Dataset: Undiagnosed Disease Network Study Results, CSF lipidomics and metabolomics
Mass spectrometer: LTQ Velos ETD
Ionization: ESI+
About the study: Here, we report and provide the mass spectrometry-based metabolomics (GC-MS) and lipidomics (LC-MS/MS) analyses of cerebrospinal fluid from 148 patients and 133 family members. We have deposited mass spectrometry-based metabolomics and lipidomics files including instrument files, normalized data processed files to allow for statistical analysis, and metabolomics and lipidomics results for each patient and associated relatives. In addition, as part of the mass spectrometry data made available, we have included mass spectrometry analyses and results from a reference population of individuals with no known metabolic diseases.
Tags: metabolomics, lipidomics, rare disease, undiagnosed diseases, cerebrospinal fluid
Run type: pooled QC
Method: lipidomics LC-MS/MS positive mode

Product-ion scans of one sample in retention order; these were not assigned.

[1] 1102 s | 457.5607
(121.0256 1.00) (122.0250 0.02)

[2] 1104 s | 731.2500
(682.2435 1.00) (184.0680 0.17)
(681.5333 0.16) (237.0818 0.08)
(238.0508 0.04) (185.0853 0.03)
(680.7220 0.02) (712.5902 0.02)

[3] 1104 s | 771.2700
(162.9564 1.00) (184.0742 0.89)
(711.4357 0.75) (712.4402 0.43)
(549.4954 0.10) (550.4898 0.05)
(708.4748 0.04) (560.4382 0.03)
(658.9679 0.03) (409.9786 0.03)

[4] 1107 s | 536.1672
(281.0525 1.00) (299.0631 0.68)
(415.0388 0.49) (149.0456 0.48)
(344.9780 0.17) (341.0193 0.17)
(147.0665 0.13) (221.0854 0.13)
(326.9673 0.12) (359.0305 0.10)

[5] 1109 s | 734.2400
(685.1055 1.00) (184.0453 0.48)
(185.0476 0.09) (237.0663 0.04)
(239.0636 0.03)

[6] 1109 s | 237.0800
(219.1479 1.00) (104.1108 0.41)
(179.1589 0.20) (138.1805 0.19)
(220.1962 0.18) (109.0312 0.16)
(218.1514 0.16) (177.1962 0.15)
(195.1088 0.13) (201.2009 0.11)

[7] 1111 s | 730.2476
(681.1146 1.00) (237.0701 0.12)
(184.0532 0.10)

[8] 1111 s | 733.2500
(184.0661 1.00) (684.1955 0.95)
(683.3224 0.12) (185.0872 0.05)
(237.0308 0.04) (238.0447 0.03)
(239.1184 0.03)

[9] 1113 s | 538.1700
(283.0497 1.00) (149.0456 0.87)
(281.0525 0.85) (417.0363 0.76)
(301.0603 0.71) (299.0629 0.66)
(282.0531 0.46) (147.0665 0.28)
(300.0634 0.26) (346.9756 0.25)

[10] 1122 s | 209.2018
(209.2042 1.00) (191.1013 0.35)
(182.1849 0.20) (149.0357 0.16)
(152.1938 0.16) (167.0963 0.12)
(192.2395 0.09) (151.1671 0.05)
(153.1353 0.05) (124.1162 0.04)

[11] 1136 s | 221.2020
(203.1036 1.00) (162.9051 0.26)
(175.1619 0.24) (161.1335 0.22)
(204.1323 0.15) (179.1496 0.14)
(193.2314 0.10) (125.0709 0.10)
(165.1701 0.09) (119.0774 0.08)

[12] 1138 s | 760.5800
(184.0066 1.00) (185.0058 0.20)
(700.4295 0.06) (743.4984 0.06)
(701.4412 0.05) (186.0480 0.05)

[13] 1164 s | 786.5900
(184.0550 1.00) (185.0244 0.32)
(186.1433 0.11) (743.5022 0.06)
(727.6241 0.05) (769.6714 0.03)

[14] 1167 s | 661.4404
(605.3785 1.00) (549.3155 0.82)
(661.4409 0.49) (493.2527 0.23)

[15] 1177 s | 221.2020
(203.1832 1.00) (161.0595 0.30)
(204.1534 0.30) (163.1693 0.22)
(193.1993 0.21) (175.2105 0.20)
(179.1291 0.15) (162.0606 0.09)
(159.1878 0.07) (124.9995 0.06)

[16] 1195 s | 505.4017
(487.3136 1.00) (488.3021 0.78)
(496.8683 0.69) (497.5130 0.48)
(447.3459 0.38) (445.0191 0.30)
(420.3347 0.22) (407.3740 0.20)
(469.3005 0.15) (431.2673 0.15)

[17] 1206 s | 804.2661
(755.2430 1.00) (237.0833 0.17)
(754.5778 0.15) (311.0606 0.02)

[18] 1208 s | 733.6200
(184.0903 1.00) (185.0692 0.21)
(715.7531 0.11) (714.6149 0.06)
(186.0760 0.06)

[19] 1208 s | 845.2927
(504.4677 1.00) (785.7319 0.83)
(784.7212 0.72) (774.6515 0.55)
(478.3889 0.44) (815.4803 0.27)
(479.4662 0.22) (562.4084 0.21)
(786.7209 0.20) (546.4041 0.16)

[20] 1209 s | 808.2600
(237.0804 1.00) (239.0767 0.69)
(238.0812 0.44) (240.0791 0.14)
(264.2695 0.07) (313.0963 0.06)
(241.0729 0.06) (265.2732 0.05)
(223.0647 0.04) (311.0968 0.03)

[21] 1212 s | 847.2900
(787.4901 1.00) (719.6181 0.62)
(549.3417 0.43) (504.3959 0.40)
(817.2850 0.32) (718.7147 0.29)
(753.6851 0.27) (478.3770 0.24)
(818.0559 0.23) (782.9450 0.22)

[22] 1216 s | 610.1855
(355.0715 1.00) (221.0854 0.31)
(285.0111 0.21) (281.0525 0.20)
(400.9863 0.15) (149.0456 0.15)
(299.0631 0.13) (415.0388 0.10)
(267.0003 0.10) (239.0961 0.09)

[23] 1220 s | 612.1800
(357.0693 1.00) (355.0715 0.62)
(356.0721 0.39) (221.0855 0.35)
(285.0110 0.26) (149.0456 0.24)
(287.0080 0.22) (402.9842 0.22)
(281.0527 0.19) (283.0498 0.18)

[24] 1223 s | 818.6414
(677.3144 1.00) (675.8608 0.40)
(504.3749 0.40) (801.5945 0.23)
(506.4620 0.18) (759.5435 0.17)
(760.5374 0.14) (505.3189 0.11)
(800.3375 0.08) (478.3584 0.08)

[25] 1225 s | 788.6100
(184.0422 1.00) (185.0372 0.25)
(186.0539 0.10)

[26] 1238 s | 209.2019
(191.1295 1.00) (149.0886 0.73)
(152.1866 0.56) (139.1664 0.45)
(167.1599 0.42) (181.1624 0.11)
(151.1788 0.10) (138.1224 0.06)
(168.0524 0.03) (125.1110 0.03)

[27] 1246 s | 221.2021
(221.2003 1.00) (203.2165 0.11)
(179.1829 0.03) (161.0775 0.03)
(204.2218 0.02) (163.1568 0.02)
(165.1484 0.01) (193.1405 0.01)
(162.0258 0.01) (125.0356 0.01)

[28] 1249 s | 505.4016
(195.0751 1.00) (95.0848 0.99)
(412.3548 0.93) (244.8353 0.90)
(439.4446 0.89) (431.2918 0.89)
(236.0603 0.89) (189.2158 0.86)
(158.0875 0.85) (249.0582 0.84)

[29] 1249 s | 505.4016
(497.0944 1.00) (487.3935 0.89)
(488.3596 0.47) (445.2674 0.46)
(446.4549 0.39) (447.2665 0.27)
(449.4159 0.14) (469.4896 0.14)
(443.3593 0.11) (373.1714 0.11)

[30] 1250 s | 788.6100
(184.0449 1.00) (185.0385 0.27)
(186.1418 0.10) (771.6052 0.05)
(730.6689 0.03) (770.6082 0.03)

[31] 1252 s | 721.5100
(663.5628 1.00) (703.4623 0.90)
(661.5362 0.47) (660.8217 0.41)
(637.0287 0.37) (184.0164 0.31)
(636.2734 0.23) (591.4587 0.23)
(685.8815 0.22) (689.6743 0.20)

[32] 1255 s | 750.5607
(184.0742 1.00) (185.0778 0.19)
(186.0782 0.06) (607.3971 0.04)
(551.3201 0.03) (124.9997 0.03)
(379.1570 0.02) (529.6069 0.02)
(350.1838 0.02) (222.0029 0.02)

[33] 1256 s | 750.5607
(184.1715 1.00) (663.4966 0.44)
(625.5377 0.21) (185.1096 0.20)
(664.5366 0.13) (626.5822 0.10)
(690.7320 0.08) (665.2969 0.06)
(186.1195 0.05) (733.4140 0.05)

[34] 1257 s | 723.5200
(664.5201 1.00) (663.4774 0.50)
(706.6417 0.21) (705.6180 0.14)
(599.6287 0.08) (608.4811 0.05)
(607.6348 0.05) (581.5220 0.02)
(704.6305 0.02) (573.0779 0.02)

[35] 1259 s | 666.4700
(497.2747 1.00) (498.2776 0.99)
(554.3400 0.98) (553.3382 0.60)
(496.2717 0.36) (610.4030 0.34)
(441.2102 0.13) (609.4013 0.12)
(552.3330 0.12) (442.2145 0.08)

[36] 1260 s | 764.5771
(102.1280 1.00) (184.0739 0.05)

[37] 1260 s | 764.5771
(663.4721 1.00) (746.6343 0.86)
(583.6512 0.58) (184.0680 0.54)
(747.5934 0.52) (601.6458 0.36)
(704.4360 0.32) (584.7640 0.31)
(748.6881 0.30) (706.6889 0.27)

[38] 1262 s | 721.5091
(663.5674 1.00) (661.5835 0.63)
(184.1331 0.37) (482.2991 0.32)
(467.4344 0.29) (703.4482 0.24)
(517.4131 0.21) (383.2936 0.21)
(573.2823 0.18) (255.1861 0.17)

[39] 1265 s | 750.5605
(184.0742 1.00) (185.0773 0.18)
(650.2450 0.04) (551.3091 0.04)
(445.9414 0.03) (116.0109 0.03)
(275.0283 0.03) (136.0961 0.03)
(342.4140 0.03) (238.0165 0.03)

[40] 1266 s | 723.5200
(705.5109 1.00) (706.4440 0.67)
(664.4388 0.64) (663.4376 0.48)
(665.3976 0.12) (599.5869 0.11)
(184.0173 0.10) (598.9852 0.10)
(638.4252 0.09) (593.4816 0.07)

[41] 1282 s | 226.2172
(100.1199 1.00) (167.1546 0.92)
(166.1684 0.86) (141.1816 0.59)
(208.1454 0.34) (150.0853 0.28)
(123.0994 0.21) (209.2082 0.19)
(184.1593 0.10) (169.0923 0.07)

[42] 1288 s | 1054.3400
(904.6190 1.00) (995.7030 0.65)
(1018.6419 0.56) (1036.6741 0.54)
(1035.7312 0.53) (1012.0556 0.45)
(844.6656 0.40) (920.5242 0.39)
(884.5759 0.36) (1014.7191 0.35)

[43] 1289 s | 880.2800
(237.0806 1.00) (238.0813 0.29)
(239.0774 0.24) (311.0996 0.06)
(163.0614 0.05) (223.0650 0.04)
(312.1007 0.03) (313.0971 0.03)
(207.0699 0.02)

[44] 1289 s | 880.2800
(831.2893 1.00) (830.6141 0.16)
(237.1302 0.10) (829.7380 0.04)
(238.0934 0.03) (239.0880 0.03)
(609.2242 0.03)

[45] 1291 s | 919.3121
(833.6937 1.00) (834.8629 0.91)
(769.6808 0.72) (818.7424 0.60)
(859.6442 0.54) (858.8177 0.53)
(768.7032 0.44) (856.3786 0.41)
(901.8010 0.38) (860.8582 0.33)

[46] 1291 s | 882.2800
(237.0804 1.00) (239.0770 0.57)
(238.0809 0.44) (240.0777 0.10)
(163.0612 0.05) (311.0990 0.04)
(313.0972 0.04) (223.0648 0.04)
(241.0737 0.03) (312.1003 0.03)

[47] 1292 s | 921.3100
(903.8369 1.00) (801.7069 0.74)
(836.1578 0.69) (877.2560 0.69)
(904.8511 0.54) (860.7589 0.48)
(861.7433 0.47) (862.9090 0.40)
(839.6255 0.38) (792.5267 0.34)

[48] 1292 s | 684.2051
(341.0197 1.00) (359.0307 0.73)
(355.0720 0.59) (221.0856 0.44)
(149.0458 0.30) (429.0911 0.29)
(225.0443 0.28) (285.0114 0.21)
(281.0528 0.19) (400.9867 0.17)

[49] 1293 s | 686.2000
(343.0174 1.00) (341.0195 0.90)
(361.0280 0.72) (357.0695 0.71)
(359.0305 0.66) (221.0854 0.66)
(355.0718 0.66) (342.0201 0.59)
(149.0457 0.59) (431.0888 0.55)

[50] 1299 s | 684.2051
(341.0194 1.00) (359.0304 0.76)
(355.0717 0.68) (221.0855 0.45)
(429.0908 0.40) (149.0456 0.29)
(225.0441 0.27) (281.0525 0.19)
(285.0113 0.18) (400.9865 0.17)

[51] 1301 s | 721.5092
(184.0741 1.00) (684.7773 0.11)
(698.9896 0.11) (259.0512 0.11)
(245.2822 0.10) (102.1268 0.10)
(325.2621 0.09) (109.8558 0.09)
(440.7661 0.09) (385.0433 0.09)

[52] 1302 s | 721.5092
(703.6855 1.00) (661.4929 0.82)
(184.1461 0.53) (685.3344 0.37)
(663.4680 0.35) (591.4720 0.33)
(704.6550 0.32) (702.7870 0.29)
(633.3942 0.26) (636.4171 0.25)

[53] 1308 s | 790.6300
(184.0705 1.00) (185.0453 0.25)
(186.0629 0.09)

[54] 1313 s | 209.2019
(209.2004 1.00) (191.1031 0.26)
(182.1613 0.25) (152.1672 0.20)
(149.0229 0.17) (167.0783 0.14)
(139.0979 0.12) (192.1541 0.10)
(124.1298 0.07) (153.1748 0.05)

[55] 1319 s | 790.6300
(184.0568 1.00) (185.0546 0.26)
(790.6207 0.15) (186.0448 0.10)
(666.6353 0.08)

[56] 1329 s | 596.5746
(163.1108 1.00) (367.4162 0.74)
(159.0887 0.66) (118.8742 0.64)

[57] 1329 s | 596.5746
(579.4365 1.00) (578.4879 0.44)
(523.3129 0.41) (538.4110 0.28)
(536.3812 0.22) (511.1864 0.18)
(577.5906 0.16) (539.2169 0.13)
(561.3867 0.12) (522.1190 0.12)

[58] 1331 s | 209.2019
(209.1987 1.00) (191.0970 0.27)
(182.1920 0.26) (149.0190 0.16)
(167.1006 0.15) (124.0846 0.07)
(163.1387 0.02) (168.0907 0.02)
(206.2566 0.01) (151.1088 0.01)

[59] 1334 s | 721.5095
(184.0749 1.00) (434.1278 0.26)
(588.5896 0.25) (378.9943 0.25)
(225.9434 0.25) (711.5690 0.24)
(501.4212 0.24) (158.9657 0.23)
(561.4033 0.23) (408.0725 0.23)

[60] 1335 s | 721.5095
(703.4363 1.00) (661.4252 0.73)
(636.5520 0.37) (663.3871 0.21)
(704.5747 0.20) (653.3690 0.19)
(647.4659 0.17) (691.4229 0.16)
(685.4525 0.16) (658.4318 0.15)

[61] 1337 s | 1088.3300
(1079.7783 1.00) (1003.1983 0.66)
(1069.6078 0.54) (1039.3727 0.50)
(712.6242 0.44) (774.8720 0.31)
(1003.8400 0.29) (1052.8226 0.27)
(740.9935 0.27) (1028.8741 0.25)

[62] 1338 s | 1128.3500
(1111.1063 1.00) (1110.2224 0.61)
(1043.6035 0.59) (1084.6559 0.58)
(792.5013 0.50) (1068.7991 0.49)
(659.8685 0.44) (681.5476 0.40)
(1092.4403 0.40) (957.6873 0.39)

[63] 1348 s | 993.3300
(975.9313 1.00) (907.7741 0.61)
(976.8705 0.60) (975.2111 0.51)
(951.4877 0.44) (935.6794 0.43)
(933.5232 0.30) (797.0563 0.28)
(651.2916 0.25) (934.4489 0.23)

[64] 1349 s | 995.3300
(935.5683 1.00) (741.7227 0.98)
(937.8573 0.90) (742.6694 0.85)
(936.9752 0.80) (977.9482 0.78)
(851.0637 0.67) (986.2435 0.67)
(791.4768 0.62) (845.7510 0.57)

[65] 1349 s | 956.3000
(237.0806 1.00) (239.0771 0.46)
(238.0812 0.44) (240.0782 0.08)
(163.0618 0.05) (223.0648 0.05)
(312.1007 0.04) (313.0969 0.04)
(311.0991 0.03) (225.0595 0.03)

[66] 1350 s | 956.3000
(907.2878 1.00) (906.3544 0.19)
(237.0858 0.06) (239.0609 0.04)
(238.0707 0.02)

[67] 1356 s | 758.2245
(281.0526 1.00) (341.0195 0.73)
(299.0632 0.70) (149.0457 0.61)
(415.0391 0.58) (359.0306 0.51)
(221.0855 0.48) (355.0717 0.44)
(225.0442 0.29) (429.0909 0.19)

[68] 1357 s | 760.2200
(281.0524 1.00) (149.0456 0.86)
(299.0631 0.65) (221.0854 0.58)
(341.0193 0.58) (282.0528 0.44)
(359.0301 0.42) (417.0366 0.39)
(342.0195 0.38) (283.0497 0.37)

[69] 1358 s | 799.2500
(184.0742 1.00) (125.0004 0.02)

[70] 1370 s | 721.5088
(184.0746 1.00) (356.4070 0.49)
(627.9219 0.48) (200.0580 0.44)
(643.7427 0.43) (366.3654 0.42)
(137.8187 0.41) (656.7501 0.40)
(586.8855 0.40) (272.8339 0.38)

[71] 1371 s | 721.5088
(703.4909 1.00) (661.4943 0.85)
(704.3768 0.42) (591.2780 0.30)
(663.4260 0.28) (636.6368 0.26)
(685.7671 0.20) (676.6342 0.18)
(589.3527 0.17) (317.8796 0.17)

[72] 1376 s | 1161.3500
(1112.5120 1.00) (1111.8300 0.69)
(1143.1373 0.64) (1076.4508 0.62)
(1055.5852 0.50) (1083.8307 0.38)
(356.1282 0.36) (430.1525 0.36)
(503.3052 0.34) (1011.5852 0.33)

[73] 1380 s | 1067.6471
(899.4601 1.00) (955.5224 0.98)
(843.3979 0.85) (1011.5870 0.17)
(787.3342 0.17)

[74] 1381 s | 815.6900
(184.0710 1.00) (185.0289 0.27)
(797.7435 0.25) (186.0314 0.08)
(796.6864 0.06)

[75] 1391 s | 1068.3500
(1012.6708 1.00) (1011.8881 0.24)
(787.5389 0.14) (759.5140 0.12)
(956.7260 0.12) (955.8781 0.05)
(503.3961 0.03) (784.5644 0.03)
(900.7099 0.03) (837.3894 0.02)

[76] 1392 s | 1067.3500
(1011.5778 1.00) (955.5917 0.10)
(1048.8036 0.05) (1009.5729 0.04)
(1031.5928 0.04) (1007.4434 0.02)
(1059.2234 0.02)

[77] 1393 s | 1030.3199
(981.2703 1.00) (980.2614 0.44)
(237.0230 0.05) (238.0423 0.03)
(239.0730 0.02) (759.2742 0.02)

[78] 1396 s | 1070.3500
(1014.6177 1.00) (1052.7845 0.34)
(1010.5145 0.28) (788.6827 0.20)
(787.9514 0.17) (1008.8567 0.16)
(1012.8760 0.15) (1013.6533 0.14)
(786.5132 0.09) (739.7922 0.08)

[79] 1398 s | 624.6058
(624.6063 1.00) (606.5671 0.13)
(564.5158 0.06) (589.4853 0.06)
(607.4294 0.05) (566.6699 0.05)
(616.1089 0.05) (523.7924 0.04)
(565.6312 0.04) (539.3023 0.04)

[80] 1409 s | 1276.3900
(1191.2222 1.00) (1241.1267 0.88)
(1216.7440 0.77) (1259.2046 0.66)
(1218.5991 0.51) (1106.7898 0.42)
(931.7083 0.40) (1164.7534 0.38)
(1267.2928 0.37) (997.9849 0.35)

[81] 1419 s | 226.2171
(100.1327 1.00) (166.1277 0.95)
(86.1174 0.76) (167.1808 0.66)
(141.1667 0.47) (123.1270 0.20)
(184.2010 0.09) (127.1537 0.07)
(182.2176 0.03) (185.1445 0.02)

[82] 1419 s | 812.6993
(632.6352 1.00) (184.0741 0.33)
(284.2964 0.24) (794.6911 0.09)
(812.7005 0.08) (266.2863 0.08)
(614.6232 0.06) (477.3942 0.05)
(175.9958 0.05) (131.9450 0.05)

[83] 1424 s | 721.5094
(690.0118 1.00) (117.0061 0.92)
(172.7884 0.88) (538.2761 0.88)
(576.3926 0.88) (109.8573 0.85)
(265.3188 0.85)

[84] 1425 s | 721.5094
(703.6320 1.00) (663.4082 0.41)
(661.5243 0.33) (685.4161 0.25)
(704.6998 0.22) (702.9322 0.21)
(660.7855 0.21) (675.6769 0.18)
(677.8362 0.18) (658.7051 0.14)

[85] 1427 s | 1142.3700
(797.6331 1.00) (1123.9497 1.00)
(1098.3790 0.85) (1057.2748 0.85)
(1079.7656 0.77) (829.6035 0.62)
(858.8723 0.57) (778.7374 0.56)
(1084.5930 0.46) (838.7692 0.45)

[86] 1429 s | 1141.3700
(1080.9004 1.00) (1123.6902 0.79)
(868.8003 0.47) (694.6623 0.44)
(1078.0883 0.44) (1102.7224 0.35)
(426.2639 0.34) (1104.7129 0.32)
(1085.7992 0.30) (1105.7656 0.30)

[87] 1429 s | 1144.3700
(1125.9111 1.00) (1059.7223 0.98)
(1084.0887 0.90) (902.6286 0.72)
(533.2841 0.64) (654.5517 0.60)
(800.7041 0.60) (953.8050 0.59)
(741.7444 0.53) (958.8854 0.52)

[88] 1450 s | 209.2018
(209.2006 1.00) (182.1890 0.21)
(191.1937 0.20) (149.0513 0.13)
(152.1790 0.12) (139.1393 0.11)
(192.2077 0.10) (167.0564 0.07)
(124.1372 0.07) (153.1762 0.05)

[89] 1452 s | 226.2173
(166.0978 1.00) (100.1195 0.96)
(141.1259 0.49) (123.1613 0.20)
(208.1596 0.19) (209.1564 0.14)
(184.1731 0.10) (140.1498 0.05)
(165.1223 0.03) (198.1401 0.03)

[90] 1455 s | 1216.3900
(1159.0288 1.00) (642.1652 0.74)
(1116.1617 0.66) (1101.0642 0.64)
(1176.9863 0.63) (1134.2083 0.59)
(1038.8625 0.41) (615.4911 0.40)
(1156.2903 0.37) (889.8495 0.35)

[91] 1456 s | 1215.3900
(1197.7362 1.00) (1189.1669 0.54)
(933.1564 0.46) (800.9533 0.43)
(1130.2524 0.40) (1114.7616 0.39)
(1177.1838 0.32) (836.9798 0.31)
(1159.5015 0.31) (1179.1761 0.30)

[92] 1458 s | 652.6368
(652.6432 1.00) (635.5869 0.14)
(634.5898 0.08) (594.6968 0.06)
(311.3454 0.05) (297.3383 0.04)
(591.7714 0.02) (592.5749 0.02)
(227.1747 0.02) (568.0228 0.02)

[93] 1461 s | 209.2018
(191.1021 1.00) (152.1244 0.80)
(148.9907 0.66) (124.1315 0.33)
(167.1357 0.31) (151.1595 0.08)
(206.2647 0.05) (135.1548 0.05)

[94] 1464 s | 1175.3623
(1127.3926 1.00) (1126.7490 0.37)
(905.2908 0.05) (1113.4572 0.04)
(831.3767 0.03) (1158.0209 0.02)

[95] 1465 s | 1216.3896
(1199.8469 1.00) (1132.0439 0.88)
(1143.3959 0.41) (560.4336 0.32)
(1160.0525 0.24) (1178.9689 0.23)
(554.4857 0.22) (1057.1797 0.21)
(533.5689 0.20) (1135.2437 0.19)

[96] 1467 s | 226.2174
(166.1030 1.00) (167.1968 0.77)
(141.1250 0.60) (208.1502 0.24)
(123.1623 0.20) (150.1609 0.19)
(209.2053 0.13) (169.2181 0.08)
(180.2116 0.07) (165.1333 0.06)

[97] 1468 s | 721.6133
(603.5210 1.00) (469.3131 0.78)
(351.2200 0.23) (216.9935 0.07)
(703.5016 0.04)

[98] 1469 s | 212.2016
(86.1140 1.00) (100.1224 0.59)
(141.1418 0.51) (72.0984 0.46)
(152.1005 0.34) (153.1954 0.19)
(194.1625 0.18) (195.1205 0.10)
(108.1188 0.08) (140.1525 0.06)

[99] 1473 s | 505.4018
(496.7912 1.00) (487.4270 0.82)
(488.3463 0.54) (445.1009 0.33)
(497.4685 0.21) (431.2674 0.16)
(447.3013 0.15) (417.1824 0.11)
(470.0981 0.11) (446.3820 0.11)

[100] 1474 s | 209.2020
(209.2040 1.00) (182.2073 0.23)
(152.1754 0.15) (191.1244 0.15)
(139.1806 0.11) (192.1779 0.11)
(148.9849 0.11) (167.1674 0.09)
(150.0944 0.02) (163.1717 0.02)

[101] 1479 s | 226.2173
(166.1152 1.00) (100.0897 0.95)
(86.0895 0.87) (167.1648 0.65)
(141.1105 0.59) (168.2059 0.22)
(208.1536 0.21) (150.1323 0.19)
(123.1373 0.14) (209.2190 0.12)

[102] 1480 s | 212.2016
(212.2043 1.00) (86.0555 0.54)
(100.1149 0.36) (141.1252 0.26)
(72.0317 0.23) (152.1914 0.15)
(153.1991 0.14) (123.1131 0.09)
(194.1363 0.08) (195.2492 0.07)

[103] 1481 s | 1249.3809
(237.0805 1.00) (238.0808 0.24)
(223.0648 0.14) (311.0979 0.08)
(207.0706 0.07) (492.8790 0.05)
(154.8738 0.05) (727.3870 0.05)
(464.0845 0.04) (484.0534 0.04)

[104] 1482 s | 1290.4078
(1255.6052 1.00) (844.5369 0.87)
(1244.7999 0.73) (1273.2927 0.68)
(1206.1378 0.53) (1036.1150 0.44)
(1243.8118 0.39) (1248.0741 0.24)
(1252.6146 0.24) (1235.1106 0.22)

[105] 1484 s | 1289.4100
(1271.0822 1.00) (1216.1963 0.83)
(1272.0133 0.80) (1239.2848 0.79)
(663.2520 0.66) (1237.4492 0.50)
(1253.1842 0.45) (1207.2272 0.45)
(907.6915 0.45) (1228.5880 0.37)

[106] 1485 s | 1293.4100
(1143.3656 1.00) (831.5056 0.99)
(1275.0670 0.97) (1249.2598 0.75)
(1041.8591 0.72) (1258.0541 0.61)
(1233.1172 0.61) (693.5380 0.60)
(1219.6499 0.57) (1143.9664 0.44)

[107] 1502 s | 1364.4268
(1347.4189 1.00) (1125.7732 0.99)
(867.8297 0.72) (1337.9657 0.62)
(1229.7919 0.61) (1015.3395 0.59)
(1321.0120 0.58) (819.5779 0.57)
(1222.1040 0.51) (897.0789 0.51)

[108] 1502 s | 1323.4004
(237.0806 1.00) (238.0808 0.19)
(223.0650 0.12) (239.0777 0.10)
(311.0988 0.06) (163.0607 0.05)
(207.0703 0.04) (225.0456 0.04)
(281.0514 0.03) (149.0453 0.03)

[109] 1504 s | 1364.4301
(980.8809 1.00) (1279.5906 0.83)
(1313.0638 0.83) (1168.1085 0.79)
(1299.2141 0.67) (1305.3286 0.63)
(1301.9708 0.59) (1306.4615 0.57)
(1308.2926 0.56) (1246.8120 0.49)

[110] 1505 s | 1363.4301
(1155.1537 1.00) (1245.4285 0.90)
(1345.4994 0.74) (1278.1373 0.57)
(1346.2111 0.48) (1224.4146 0.47)
(789.1017 0.38) (1289.4366 0.38)
(1333.9885 0.36) (979.9492 0.35)

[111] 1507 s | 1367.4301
(1316.1917 1.00) (1078.2311 0.56)
(1279.9194 0.47) (1282.5569 0.46)
(1308.1021 0.44) (1223.1807 0.43)
(1313.9166 0.42) (1248.0721 0.41)
(1348.4329 0.41) (1184.2389 0.39)

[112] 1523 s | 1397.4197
(237.0806 1.00) (238.0804 0.20)
(223.0644 0.15) (239.0779 0.08)
(163.0604 0.08) (362.0777 0.07)
(658.5196 0.06) (813.3112 0.05)
(99.0061 0.05) (1254.2523 0.05)

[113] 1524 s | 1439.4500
(1357.3569 1.00) (1379.7368 0.95)
(1402.7264 0.45) (1421.7805 0.43)
(978.8411 0.34) (1377.9337 0.30)
(1377.3051 0.26) (1354.1056 0.21)
(1338.5239 0.19) (1343.9897 0.17)

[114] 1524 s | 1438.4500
(1371.7338 1.00) (1420.9113 0.99)
(1193.1559 0.82) (1335.8772 0.82)
(1278.0413 0.65) (1412.8936 0.58)
(1331.6473 0.56) (1419.7174 0.55)
(1273.0092 0.48) (926.0436 0.46)

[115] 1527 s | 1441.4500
(1182.2089 1.00) (1423.9960 0.87)
(1291.7239 0.72) (1355.7111 0.56)
(1371.0848 0.54) (1387.8944 0.47)
(1409.4841 0.46) (1275.9967 0.45)
(1356.9808 0.41) (1031.5382 0.40)

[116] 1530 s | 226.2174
(100.1395 1.00) (166.0889 0.84)
(141.1154 0.43) (208.2065 0.17)
(209.1841 0.12) (180.2298 0.05)
(165.1817 0.03) (198.1711 0.03)
(136.0910 0.03) (142.1751 0.02)

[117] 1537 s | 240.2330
(240.2346 1.00) (100.1061 0.19)
(181.1594 0.16) (180.1625 0.09)
(164.0857 0.05) (223.2649 0.05)
(86.0997 0.05) (141.0876 0.05)
(222.1261 0.04) (198.1104 0.01)

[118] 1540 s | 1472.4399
(1423.4601 1.00) (1422.6699 0.60)
(1421.9210 0.16) (1201.3866 0.07)
(1420.9979 0.05) (1200.4316 0.04)
(1127.5195 0.03) (1409.3882 0.02)
